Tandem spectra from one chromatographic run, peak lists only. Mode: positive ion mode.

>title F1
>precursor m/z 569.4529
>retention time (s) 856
|Product m/z|INTENSITY|
|:-:|:-:|
|569.452|100|
|150.128|36|
|566.568|17|
|567.429|11|
|567.468|9|
|566.465|8|
|521.578|7|
|362.933|7|
|151.131|6|
|136.116|6|
|527.416|6|
|567.576|5|
|195.125|5|
|135.110|5|
|525.405|5|
|137.116|4|
|144.094|4|
|171.120|4|
|424.415|4|
|184.888|4|
|220.001|4|
|528.423|4|
|495.416|4|
|129.987|4|
|133.103|4|
|267.184|4|
|269.195|4|
|405.067|4|

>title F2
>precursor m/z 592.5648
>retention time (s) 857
|Product m/z|INTENSITY|
|:-:|:-:|
|150.126|100|
|553.403|56|
|590.561|51|
|310.313|51|
|590.413|50|
|552.430|32|
|328.335|31|
|554.405|27|
|552.286|24|
|551.383|23|
|589.515|22|
|555.428|21|
|589.430|19|
|287.244|19|
|130.153|18|
|124.041|18|
|173.138|17|
|589.554|17|
|151.135|17|
|310.043|16|
|469.336|16|
|307.256|16|
|312.295|16|
|201.128|16|
|305.201|16|
|551.423|16|
|589.844|15|
|136.109|15|

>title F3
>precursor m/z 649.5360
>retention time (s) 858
|Product m/z|INTENSITY|
|:-:|:-:|
|649.535|100|
|150.127|47|
|647.457|29|
|264.267|13|
|647.517|12|
|646.620|12|
|282.281|10|
|646.485|9|
|135.004|8|
|610.427|8|
|360.218|8|
|647.629|8|
|605.397|7|
|609.427|7|
|265.270|7|
|359.220|7|
|361.239|7|
|607.489|7|
|358.212|6|
|362.246|6|
|345.245|6|
|343.245|6|
|612.437|5|
|415.345|5|
|647.310|5|
|221.154|5|
|139.110|5|
|646.680|5|

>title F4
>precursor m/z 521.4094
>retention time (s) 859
|Product m/z|INTENSITY|
|:-:|:-:|
|521.410|100|
|310.312|17|
|311.318|11|
|519.469|9|
|270.276|7|
|479.340|6|
|481.350|6|
|315.013|6|
|284.301|6|
|483.362|5|
|518.471|5|
|175.037|5|
|212.121|5|
|477.360|4|
|373.278|4|
|199.189|4|
|252.271|4|
|332.309|4|
|519.368|4|
|371.275|4|
|381.337|4|
|459.356|4|
|476.303|3|
|158.965|3|
|168.994|3|
|316.973|3|
|326.353|3|
|382.308|3|

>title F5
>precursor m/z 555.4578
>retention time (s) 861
|Product m/z|INTENSITY|
|:-:|:-:|
|555.461|100|
|553.401|10|
|552.544|8|
|514.411|6|
|150.129|6|
|552.629|6|
|553.451|5|
|553.437|5|
|511.408|5|
|552.495|5|
|515.430|4|
|553.547|4|
|432.935|3|
|110.102|3|
|513.399|3|
|289.112|3|
|123.128|3|
|151.134|3|
|136.114|3|
|130.001|2|
|313.296|2|
|512.625|2|
|283.321|2|
|311.294|2|
|494.685|2|
|270.984|2|
|273.170|2|
|512.279|2|

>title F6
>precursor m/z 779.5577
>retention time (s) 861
|Product m/z|INTENSITY|
|:-:|:-:|
|150.128|100|
|779.564|86|
|775.519|17|
|776.537|15|
|151.131|15|
|777.549|14|
|505.432|14|
|173.072|13|
|506.443|13|
|735.604|12|
|182.003|12|
|158.972|11|
|497.324|11|
|164.148|11|
|217.106|11|
|564.410|11|
|497.295|10|
|498.334|10|
|257.932|10|
|324.171|10|
|736.623|9|
|233.084|9|
|498.254|9|
|759.522|9|
|775.661|9|
|335.250|9|
|243.940|9|
|498.428|9|

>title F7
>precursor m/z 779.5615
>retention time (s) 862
|Product m/z|INTENSITY|
|:-:|:-:|
|779.566|100|
|150.126|23|
|736.621|14|
|777.545|13|
|523.326|13|
|313.273|12|
|775.555|8|
|498.312|7|
|563.026|7|
|611.448|7|
|775.567|7|
|298.263|6|
|497.315|6|
|135.002|6|
|776.547|6|
|737.599|6|
|775.585|6|
|361.232|6|
|308.876|6|
|524.330|6|
|777.200|5|
|173.079|5|
|210.088|5|
|711.474|5|
|130.164|5|
|459.293|5|
|261.119|5|
|645.544|5|

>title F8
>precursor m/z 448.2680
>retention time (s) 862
|Product m/z|INTENSITY|
|:-:|:-:|
|448.269|100|
|167.994|78|
|446.362|26|
|169.989|23|
|445.339|18|
|446.392|16|
|356.857|14|
|445.296|14|
|226.954|13|
|216.924|13|
|138.139|13|
|263.184|13|
|432.364|13|
|135.003|12|
|146.095|12|
|168.991|12|
|199.129|12|
|251.090|12|
|289.173|12|
|158.965|11|
|231.207|11|
|446.288|11|
|200.950|11|
|191.178|11|
|423.214|11|
|292.213|11|
|381.293|11|
|446.233|11|

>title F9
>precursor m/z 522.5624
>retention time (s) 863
|Product m/z|INTENSITY|
|:-:|:-:|
|522.569|100|
|520.479|53|
|483.364|34|
|481.346|29|
|284.298|25|
|520.579|25|
|484.366|18|
|270.275|18|
|478.314|17|
|519.461|16|
|482.342|15|
|315.003|13|
|240.174|13|
|310.312|12|
|195.113|12|
|231.207|11|
|320.861|11|
|479.401|11|
|519.579|11|
|239.123|11|
|268.300|11|
|219.096|11|
|270.314|11|
|175.031|10|
|411.755|10|
|479.336|10|
|481.503|10|
|270.977|10|

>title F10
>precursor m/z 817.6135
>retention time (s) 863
|Product m/z|INTENSITY|
|:-:|:-:|
|817.617|100|
|150.130|33|
|184.073|17|
|815.644|15|
|151.130|12|
|217.106|11|
|270.980|10|
|815.087|10|
|755.609|10|
|814.709|10|
|185.077|9|
|627.469|8|
|243.137|8|
|99.081|8|
|274.098|7|
|343.175|7|
|815.731|7|
|226.947|7|
|135.105|7|
|238.102|7|
|480.307|7|
|136.109|7|
|280.168|7|
|583.476|7|
|813.718|7|
|109.098|7|
|135.004|6|
|671.548|6|

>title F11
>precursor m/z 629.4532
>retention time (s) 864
|Product m/z|INTENSITY|
|:-:|:-:|
|150.128|100|
|629.453|45|
|627.442|13|
|151.133|12|
|341.211|12|
|626.438|9|
|327.223|9|
|585.498|8|
|135.105|7|
|591.412|7|
|325.177|7|
|326.187|7|
|340.196|6|
|588.523|6|
|627.542|6|
|321.235|6|
|585.462|6|
|627.569|6|
|503.378|5|
|343.226|5|
|589.457|5|
|316.212|5|
|255.124|5|
|244.987|4|
|323.258|4|
|326.339|4|
|458.337|4|
|572.443|4|

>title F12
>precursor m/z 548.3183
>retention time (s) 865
|Product m/z|INTENSITY|
|:-:|:-:|
|359.201|100|
|361.198|31|
|360.203|26|
|150.129|17|
|548.317|12|
|299.180|12|
|546.505|11|
|509.382|9|
|156.137|8|
|327.169|7|
|301.176|6|
|545.471|6|
|329.173|4|
|545.355|4|
|136.110|4|
|362.201|4|
|233.056|4|
|546.392|3|
|311.293|3|
|319.721|3|
|271.147|3|
|276.115|3|
|135.109|3|
|298.348|3|
|105.068|3|
|289.123|3|
|135.004|3|
|358.393|3|

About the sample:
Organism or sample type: Streptococcus pneumoniae
Acquired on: maXis
Preparation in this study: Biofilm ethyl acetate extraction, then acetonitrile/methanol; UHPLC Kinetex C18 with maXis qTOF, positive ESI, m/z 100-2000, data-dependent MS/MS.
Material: biofilm extract
Project: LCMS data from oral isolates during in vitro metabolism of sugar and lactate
